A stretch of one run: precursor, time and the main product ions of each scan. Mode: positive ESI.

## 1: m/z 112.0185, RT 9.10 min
mz	Rel. Int.
110.0214	100
109.0212	94
100.0273	84
109.0172	79
110.0047	33
108.8568	31

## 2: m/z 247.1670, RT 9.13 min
mz	Rel. Int.
124.0856	100
247.1686	64
125.0953	55
207.1886	49
148.0878	45

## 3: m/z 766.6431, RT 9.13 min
mz	Rel. Int.
255.2301	100
766.6466	80
164.9209	53
227.2072	46
352.7986	32
764.7628	32
101.0693	31
309.1273	30
369.3467	29
546.6505	28
316.1961	27
763.5276	26
597.2667	26
564.3986	25
619.8835	25
347.1681	25
242.2150	24
508.7981	24
218.9307	23
561.7428	23
583.4430	23
650.9603	22
358.7719	21
549.3449	21
666.4551	21
364.8029	20
566.0953	20
669.4402	20
256.2369	20
418.7851	20
152.0083	19
297.1761	19
447.7128	19
595.5771	19
562.6289	19
700.5939	19

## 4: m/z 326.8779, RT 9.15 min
mz	Rel. Int.
158.9651	100
90.9775	54
291.0363	52
261.9016	51
202.8649	45
293.1802	45
233.9001	44
325.2719	44
281.9382	42
281.9015	32
256.8885	31
282.8201	28
261.7609	27
267.9010	27
294.8573	25
104.0110	21
190.9080	21
263.8912	18

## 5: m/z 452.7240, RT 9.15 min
mz	Rel. Int.
216.9264	100
277.9701	85
438.8566	80
310.8319	76
211.1245	70
163.1489	66
278.8457	65
282.8101	59
284.8152	57
286.8293	54
375.7854	53
407.3305	53
347.7833	51
450.2277	50
450.4175	50
353.1199	46
405.3438	42
408.6645	30
409.7342	30
429.7466	27

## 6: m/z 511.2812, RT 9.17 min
mz	Rel. Int.
142.9386	100
511.2850	75
242.8617	41
206.8908	39
465.9307	39
248.3103	36
190.8995	35
239.0231	34
381.3623	33
120.0074	32
211.1285	30
122.0852	30
447.7249	30
238.0038	29
452.8460	29
300.7987	29
346.7936	29
89.0605	27
268.8352	27
424.7233	27
282.0679	27
283.1674	27
144.9338	25
265.9065	24
284.8090	24
160.9521	23
334.7682	23
342.7664	23
218.9216	21
466.3770	20
491.7373	20
418.0363	19
509.4972	18
464.8499	17
352.8131	15
343.1678	12

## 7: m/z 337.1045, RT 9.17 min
mz	Rel. Int.
337.0995	100
216.9202	25
190.9022	24
168.0371	23
289.8771	20
166.1228	19
208.9633	19
167.0799	18
210.1086	17
169.9469	16
269.8466	16
78.8837	16
169.0488	14
226.9533	5
135.0442	3

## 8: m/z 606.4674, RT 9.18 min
mz	Rel. Int.
291.2224	100
255.2312	93
604.4653	92
369.3523	89
257.2579	88
227.2049	86
269.7160	81
115.1106	77
269.2446	76
175.1327	75
173.1531	74
214.1534	74
270.2484	72
597.7664	72
156.9969	71
232.2002	71
480.3861	71
213.9295	66
591.5806	66
604.5310	65
330.3743	63
412.7691	63
465.9822	63
243.1809	61
239.9429	60
411.2116	59
372.2401	58
321.1711	57
351.2466	57
392.3059	55
512.7241	55
598.4519	54
254.9611	53
89.0680	51
253.8321	48
346.8344	48

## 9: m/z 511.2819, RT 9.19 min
mz	Rel. Int.
142.9397	100
465.7675	18
455.3453	17
132.9845	17
465.4003	17
385.1880	16
160.9142	15
208.0562	15
428.8108	15
202.9013	15
244.0621	15
268.8352	14
168.9144	13
379.8962	13
398.7819	13
284.8132	13
200.9493	12
206.8908	12
495.4251	11
486.7948	11
203.9589	10
274.8001	10
319.7974	10
317.8416	10
350.8703	10
184.8829	10
306.9044	10
353.8294	10
365.1251	10
258.8705	9
381.3351	9
211.1328	9
321.2459	9
342.7885	9
448.7180	9
463.6848	9

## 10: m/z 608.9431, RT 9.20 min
mz	Rel. Int.
184.8857	100
284.2925	62
606.6253	61
173.1494	57
211.0952	57
174.1633	53
269.7127	53
164.9152	52
226.8634	52
115.1105	51
273.1976	51
380.2295	51
441.2954	51
171.1333	50
277.7939	50
608.9484	48
229.8796	47
249.9136	47
158.9833	45
185.7760	45
373.1727	44
394.9444	44
563.8878	44
300.7815	43
369.3543	43
592.5625	43
277.1416	39
289.2343	39
370.3535	39
403.8116	39
455.3283	39
561.3274	39
561.3981	39
242.8679	38
313.2825	37
606.4882	37

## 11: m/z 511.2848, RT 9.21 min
mz	Rel. Int.
142.9379	100
184.8885	43
158.9684	29
381.3120	28
364.7835	27
187.9501	26
509.3148	26
233.0220	25
285.8736	24
160.9523	24
218.9246	23
466.3257	23
241.8745	22
282.8866	21
193.1225	21
228.8831	21
239.1461	21
257.0667	21
351.2690	20
267.0326	20
376.7991	20
289.7926	19
509.5378	19
142.8134	19
286.8828	19
365.1329	19
465.3774	19
343.8274	18
216.9232	18
274.8761	18
302.8227	18
467.6703	18
226.9773	17
340.7751	17
350.8035	17
211.1300	16

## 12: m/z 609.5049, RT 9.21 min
mz	Rel. Int.
609.5084	100
84.9663	35
90.9787	32
296.1931	31
173.1527	28
214.1564	28
374.8914	28
385.2506	28
177.1088	27
184.8912	26
226.9444	25
229.1870	25
400.7416	25
441.1704	25
514.7158	25
240.8677	23
557.2610	23
594.5436	23
339.2351	22
416.7166	22
441.2289	22
464.7216	21
254.9547	21
233.9363	20
280.8973	19
566.0333	18
606.5718	17
247.9253	17
511.6850	17
270.8567	16
442.8756	16
561.3513	16
204.9909	16
227.2290	16
414.7912	16
607.8650	16

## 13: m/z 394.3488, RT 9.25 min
mz	Rel. Int.
190.0273	100
90.9769	78
190.8997	72
322.2602	72
211.1273	71
226.9835	62
250.1592	61
158.9660	58
324.8802	54
228.8773	53
185.8874	52
168.0348	51
226.9505	49
347.8019	48
184.8873	41
371.8763	31
348.3432	29
88.9762	22
101.0640	18

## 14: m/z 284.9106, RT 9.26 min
mz	Rel. Int.
216.9223	100
279.9038	62
280.9042	55
262.9015	52
235.8834	49
283.0072	46
233.8974	44
261.8911	38
281.9015	38
220.8734	37
90.9769	35
243.8823	29
235.9170	26
263.8911	20

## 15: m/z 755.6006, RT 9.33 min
mz	Rel. Int.
755.6019	100
406.9375	26
753.5059	25
209.1185	23
419.7369	23
352.8914	22
508.1742	22
730.3366	22
325.2130	21
89.0586	20
168.7956	20
284.8159	20
370.7745	20
698.6052	20
629.4818	20
446.7368	19
676.3699	19
334.2409	18
565.3615	18
175.1274	18
351.0341	18
521.7662	18
261.9373	17
274.8792	17
753.5823	17
393.0779	17
688.5532	17
184.8847	17
311.2906	17
590.6863	17
285.8129	16
433.7856	16
533.3180	16
425.3024	16
428.7285	16
752.5295	16

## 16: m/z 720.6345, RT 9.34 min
mz	Rel. Int.
283.2628	100
227.2060	72
139.0750	48
162.0130	43
580.4688	42
157.1239	41
346.7935	41
229.2049	40
243.1932	40
255.2355	36
579.9516	36
681.6951	36
135.1065	36
675.4964	36
718.6558	36
172.0030	34
211.2050	34
551.9190	34
594.3930	34
718.4800	34
285.8129	33
649.4182	32
686.9736	32
210.9104	31
254.0411	31
524.4306	31
89.0604	30
624.6630	30
594.6742	28
206.8793	27
342.8510	27
390.1353	27
459.0007	27
270.2582	25
297.2785	25
718.5333	25

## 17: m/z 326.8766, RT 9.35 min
mz	Rel. Int.
158.9624	100
190.9038	24
233.8937	22
256.8882	22
92.9671	21
261.8896	21
176.9765	20
286.3140	19
281.9144	18
270.1766	18
90.9763	16
212.8869	15
238.8786	15
108.9855	15
279.9053	14
202.8674	13
259.7413	12
286.9198	12
257.2675	11
280.9239	10
280.9006	9

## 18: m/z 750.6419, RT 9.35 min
mz	Rel. Int.
283.2638	100
750.6497	75
255.2316	51
165.1225	34
460.6677	31
402.2751	30
256.2322	29
612.7711	27
177.1114	26
281.2572	26
653.4573	25
107.9668	25
709.9003	25
549.3629	24
138.9110	24
395.7351	24
517.4027	24
190.9022	24
593.4485	24
219.0952	23
269.2450	23
419.8878	22
117.0897	21
316.8482	21
282.2149	20
747.5807	20
100.0850	20
213.1451	20
284.2591	20
660.6780	20
184.8938	19
229.1418	19
276.8075	19
278.2050	19
323.8129	19
462.2947	19

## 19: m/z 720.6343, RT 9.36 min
mz	Rel. Int.
283.2619	100
720.6426	56
255.2294	50
170.0558	44
551.4684	41
183.1302	36
226.9503	36
252.8733	35
717.4948	34
99.0832	34
283.2879	34
429.2886	33
718.4642	32
284.2557	30
308.2119	30
390.7168	30
410.8006	30
233.9089	29
553.6580	29
680.2014	29
104.9822	29
344.7901	29
676.3442	28
650.6653	28
313.1946	27
348.8031	27
591.2230	27
665.4437	27
216.9348	26
218.9187	26
550.2858	26
219.2100	26
309.1269	26
597.8879	26
651.4261	26
281.2472	25

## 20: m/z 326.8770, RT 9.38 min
mz	Rel. Int.
90.9761	100
261.8926	80
158.9639	56
236.7756	33
279.9065	31
164.9259	30
313.6839	30
228.9072	29
211.8846	27
308.2433	25
208.9203	25
243.8759	25
270.9156	23
158.9358	22
238.8848	22
184.8803	21
147.0179	21
194.8835	21
286.9097	21
263.9005	19
325.1523	17
280.9007	15
284.8091	15
163.0827	8
186.2180	4

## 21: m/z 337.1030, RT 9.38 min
mz	Rel. Int.
337.1014	100
235.1236	59
284.7453	45
195.0973	43
190.8995	43
251.9196	32
309.9034	26

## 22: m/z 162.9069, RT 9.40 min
mz	Rel. Int.
116.9693	100
117.9561	85
119.9791	75
105.0332	46
139.9626	40

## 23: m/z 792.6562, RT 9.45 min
mz	Rel. Int.
267.2348	100
281.2473	59
790.5872	52
226.8846	49
790.6915	48
792.6523	48
206.0911	47
445.2805	47
314.8577	46
556.7405	46
290.8293	44
782.0722	42
175.1355	42
466.3560	38
237.2216	38
570.4027	38
87.0459	37
360.7891	37
480.7308	37
723.4877	37
789.4278	36
311.2910	36
633.5491	36
637.4078	36
787.8535	36
274.9949	35
297.2686	35
185.1752	34
268.2361	34
422.8998	34
423.9306	34
253.2202	34
411.7806	34
413.3392	34
431.9456	34
342.7815	33

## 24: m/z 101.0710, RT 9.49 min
mz	Rel. Int.
101.0716	100
99.7969	49
100.0890	38
101.1259	11

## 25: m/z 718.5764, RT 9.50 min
mz	Rel. Int.
556.5309	100
538.5135	92
652.7717	55
557.5405	51
284.2927	50
226.9564	47
616.9268	40
117.0898	40
284.2592	39
360.2944	39
716.8776	39
203.1677	38
240.2665	38
330.2263	38
422.9078	37
549.4377	37
281.2440	36
302.3455	36
539.5295	35
266.2809	34
272.2523	33
412.8178	33
594.4953	33
611.4139	33
312.8387	33
715.4389	33
284.8158	32
351.2244	32
559.5535	32
666.0133	32
598.4230	31
254.2917	30
343.7648	30
267.2863	30
469.3873	30
538.5695	30

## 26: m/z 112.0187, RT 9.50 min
mz	Rel. Int.
99.5111	100
98.0077	60

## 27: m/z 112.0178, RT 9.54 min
mz	Rel. Int.
100.0147	100
109.8964	29

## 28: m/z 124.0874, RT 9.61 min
mz	Rel. Int.
124.0865	100
123.9627	15
123.0916	13
124.0526	9
124.0358	7

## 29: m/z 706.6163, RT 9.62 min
mz	Rel. Int.
283.2641	100
269.2445	54
255.2331	44
704.6132	36
285.8673	34
273.1785	32
542.6192	30
331.2101	29
216.9265	28
663.4055	28
185.1375	27
516.7527	27
605.5548	27
472.8528	26
560.5235	26
432.7976	25
660.4697	25
563.3746	25
565.8829	25
282.2555	25
540.5374	25
243.1721	24
211.0479	24
344.7796	24
554.3702	24
582.8001	24
704.8840	24
80.9471	23
284.2611	23
398.0566	23
416.8796	23
442.8596	23
454.0322	23
130.9773	22
671.9684	22
447.3136	22

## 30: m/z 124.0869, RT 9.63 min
mz	Rel. Int.
124.0865	100
105.9520	4

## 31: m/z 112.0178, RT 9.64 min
mz	Rel. Int.
100.5082	100
109.5174	65
108.5191	60
98.0077	50
99.5091	45
78.3462	5

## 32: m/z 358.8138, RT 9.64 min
mz	Rel. Int.
190.8993	100
107.9710	44
151.0147	35
283.0438	32
285.9509	32
243.8976	31
242.8432	30
251.1850	29
357.1468	29
260.8704	29
357.1881	29
152.1283	27
162.9050	27
191.8979	27
310.8491	27
208.9169	26
184.8885	23
105.0332	22
163.0776	22
162.9279	21
288.8323	21
270.8077	20
324.8083	19
303.2968	11

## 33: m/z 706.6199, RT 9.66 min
mz	Rel. Int.
283.2630	100
255.2279	93
706.6198	63
284.2896	40
133.0855	39
221.1423	39
540.5231	38
256.2411	37
270.2553	36
346.7274	36
311.3016	36
366.8484	35
498.3593	35
257.1083	33
631.6892	33
704.7885	33
369.8549	33
257.2633	32
276.8839	31
280.2649	30
704.6085	30
241.2074	29
284.2627	29
508.8115	28
598.4623	28
227.2381	27
320.8759	27
375.8469	27
577.4896	27
282.2586	26
383.8475	26
474.8777	26
420.7849	25
423.1330	25
544.2454	25
511.7259	25

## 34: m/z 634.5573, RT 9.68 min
mz	Rel. Int.
255.2302	100
634.5600	41
226.9505	22
158.9660	21
117.0920	19
227.2018	19
180.0631	15
283.2564	15
301.2613	15
215.1468	14
298.8852	14
175.1355	14
256.2350	13
336.8122	13
201.9710	13
631.5193	13
450.1136	12
211.0464	12
632.4239	12
296.8622	12
374.1339	12
241.2290	11
263.0843	11
403.8121	11
468.7849	11
352.8285	11
614.7269	11
282.2552	11
430.9712	11
213.0090	11
400.7937	11
420.7931	11
447.7170	10
257.2422	10
269.8077	10
391.3029	10

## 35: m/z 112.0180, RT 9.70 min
mz	Rel. Int.
109.0165	100
97.0064	75

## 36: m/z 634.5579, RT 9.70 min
mz	Rel. Int.
255.2295	100
227.1992	40
634.5603	31
468.8141	29
247.9782	25
230.1508	24
177.1112	23
158.9619	22
228.1964	22
249.0437	22
420.7963	22
488.8714	22
474.8552	21
147.0057	20
227.7474	19
631.5431	19
267.0876	18
395.0074	18
631.4981	18
382.8115	18
301.8959	18
241.2100	17
256.2415	17
400.8328	17
602.4800	17
450.2097	17
519.3983	17
90.0631	16
90.9748	16
480.3030	16
284.8164	16
320.0212	16
338.9492	16
431.3336	16
632.4227	16
319.9252	15

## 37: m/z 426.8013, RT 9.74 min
mz	Rel. Int.
90.9767	100
380.8149	44
132.9844	41
381.8398	40
297.9952	39
346.7934	36
311.8379	35
190.0214	35
388.7856	35
135.0002	32
244.8483	31
258.8928	31
208.9115	29
312.8271	27
298.8709	26
243.9378	24
232.8974	24
365.8433	24
288.1770	22
342.7700	22
229.9488	21
360.8678	18

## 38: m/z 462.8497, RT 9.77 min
mz	Rel. Int.
158.9643	100
226.9517	55
357.6912	35
90.9773	31
291.9485	25
298.9601	25
460.7866	24
159.9673	23
284.8154	20
460.2960	19
384.7586	18
426.8614	18
294.8565	18
233.1006	17
416.6835	17
231.1742	17
387.1135	17
184.8870	15
203.0626	15
242.8429	15
402.8411	13
346.7896	10

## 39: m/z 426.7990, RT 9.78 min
mz	Rel. Int.
90.9755	100
377.2310	33
243.8540	28
268.8284	28
190.0186	27
285.8429	26
190.9762	25
425.2775	25
304.8008	23
409.3509	23
210.9131	22
184.8871	21
233.0217	21
356.8758	18
209.9125	18
186.8314	12
184.9206	11
256.9835	11
185.9846	6
424.4785	5

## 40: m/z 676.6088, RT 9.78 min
mz	Rel. Int.
283.2620	100
294.0037	29
269.2426	25
255.2356	23
343.2227	22
418.8045	22
284.2651	21
460.3003	21
158.9623	20
371.8870	19
674.4592	19
164.9257	19
342.9465	19
343.2632	19
202.8530	19
324.2026	19
176.9208	18
290.2323	18
190.9020	18
239.1458	18
256.2310	17
200.9548	16
362.7773	16
538.7117	16
674.6179	16
99.0831	16
562.6984	16
596.8135	16
673.4617	15
233.1795	15
345.1700	15
668.4874	15
550.3785	15
220.0670	14
342.2290	14
242.8924	14

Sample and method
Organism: Homo sapiens
MS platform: maXis
Time: week 1.5
Material: skin swab, Armpit
Clinical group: healthy
Method: C18 positive ESI, maXis Q-TOF
Treatment: no beauty products
Data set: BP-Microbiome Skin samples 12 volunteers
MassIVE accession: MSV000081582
